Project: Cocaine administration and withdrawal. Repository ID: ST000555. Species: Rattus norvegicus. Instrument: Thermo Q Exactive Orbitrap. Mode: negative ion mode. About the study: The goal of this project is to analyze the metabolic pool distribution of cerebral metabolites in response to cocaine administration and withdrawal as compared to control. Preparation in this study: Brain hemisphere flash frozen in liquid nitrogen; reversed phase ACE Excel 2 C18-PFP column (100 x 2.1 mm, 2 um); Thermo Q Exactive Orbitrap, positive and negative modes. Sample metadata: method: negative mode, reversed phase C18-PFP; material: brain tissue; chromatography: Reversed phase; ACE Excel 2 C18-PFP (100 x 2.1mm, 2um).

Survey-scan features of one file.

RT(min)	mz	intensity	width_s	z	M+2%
2.24	461.2	1.2e4	2	1	-
2.24	719.2	6.5e3	3	-	-
2.24	897.3	6.3e3	5	-	-
2.25	358.1	2.5e4	2	-	-
2.25	607.3	1.6e4	3	-	-
2.25	606.1	1.4e4	2	-	-
2.25	414.2	1.1e4	2	-	-
2.25	717.0	8.3e3	2	1	-
2.25	380.3	7.8e3	2	-	-
2.25	739.1	7.5e3	2	-	-
2.25	608.1	2.9e4	2	1	-
2.25	367.2	1.3e4	1	1	-
2.25	783.3	1.1e4	2	-	-
2.26	455.2	2.1e4	2	1	-
2.26	782.5	1.1e4	4	-	-
2.26	271.2	1.0e4	2	-	-
2.26	641.2	9.1e3	2	-	-
2.26	521.3	8.9e3	1	-	-
2.26	333.0	6.9e3	3	-	-
2.27	282.3	1.6e4	2	-	-
2.27	192.1	1.3e4	3	-	-
2.27	411.2	8.3e3	3	-	-
2.27	352.2	7.4e3	2	1	-
2.28	443.9	1.0e4	2	-	-
2.28	723.6	5.8e3	3	-	-
2.28	705.4	5.5e3	2	-	-
2.28	423.1	3.5e4	2	1	20
2.28	784.2	2.8e4	2	1	-
2.28	450.2	2.4e4	4	1	18
2.28	712.3	8.9e3	2	-	-
2.28	354.3	8.1e3	2	1	-
2.28	516.2	6.4e3	2	1	-
2.28	810.1	5.6e3	2	1	-
2.28	892.6	5.5e3	4	-	-
2.29	389.1	3.8e4	4	1	9
2.29	862.6	1.4e4	4	1	26
2.29	397.2	1.1e4	3	-	-
2.29	388.4	8.2e3	4	-	-
2.29	269.2	6.0e3	2	-	-
2.29	188.1	5.9e3	2	-	-
2.30	806.4	9.5e3	2	-	-
2.30	384.3	8.9e3	3	-	-
2.30	862.2	8.6e3	5	-	-
2.30	493.2	6.6e3	7	-	-
2.30	807.8	5.5e3	4	-	-
2.31	831.1	6.1e3	5	-	-
2.31	826.3	6.0e3	3	-	-
2.31	932.3	5.2e3	3	-	-
2.32	550.3	1.6e4	2	-	-
2.32	506.1	9.4e3	2	-	-
2.32	299.1	7.9e3	3	-	-
2.32	328.1	6.8e3	2	-	-
2.32	511.2	6.7e3	2	1	-
2.32	287.1	6.5e3	3	-	-
2.32	417.4	5.4e3	3	-	-
2.32	233.1	1.7e4	2	-	-
2.32	358.0	1.5e4	2	-	-
2.32	617.0	1.2e4	2	1	-
2.32	253.1	1.0e4	2	-	-
2.32	376.1	8.4e3	2	1	-
2.32	717.1	7.9e3	2	1	-
2.32	398.1	7.7e3	2	-	-
2.32	720.4	7.3e3	6	-	-
2.33	258.2	2.9e4	2	1	5
2.33	265.2	9.7e3	2	-	-
2.33	680.1	6.7e3	3	-	-
2.33	881.3	5.7e3	7	-	-
2.33	379.2	5.5e3	2	-	-
2.34	694.2	9.2e3	2	-	-
2.34	418.3	6.0e3	4	1	-
2.34	244.1	5.6e3	5	-	-
2.35	477.2	2.5e4	2	1	-
2.35	740.2	6.0e3	8	-	-
2.35	972.1	5.3e3	8	-	-
2.35	373.2	1.4e4	4	1	-
2.35	666.2	8.1e3	4	1	-
2.35	707.1	7.0e3	3	-	-
2.36	248.0	3.3e4	2	1	-
2.36	795.1	5.7e3	4	-	-
2.36	422.3	5.2e3	2	-	-
2.37	272.1	1.2e4	2	-	-
2.37	330.2	9.2e3	2	-	-
2.37	971.6	8.1e3	4	1	-
2.37	204.0	7.4e3	2	-	-
2.37	468.2	6.4e3	2	-	-
2.38	326.1	1.8e4	3	-	-
2.38	135.0	8.1e3	19	-	-
2.38	394.1	7.5e3	2	-	-
2.38	310.1	6.6e3	2	-	-
2.38	178.1	5.6e3	3	-	-
2.39	801.6	1.5e4	3	1	-
2.39	383.3	9.1e3	3	-	-
2.39	221.9	8.3e3	2	-	-
2.39	325.1	7.5e3	2	-	-
2.39	812.4	6.3e3	4	1	-
2.39	466.2	1.1e4	2	1	-
2.39	648.2	1.1e4	2	1	-
2.39	625.2	5.4e3	2	-	-
2.40	458.1	1.6e4	2	1	-
2.40	485.4	5.5e3	5	-	-
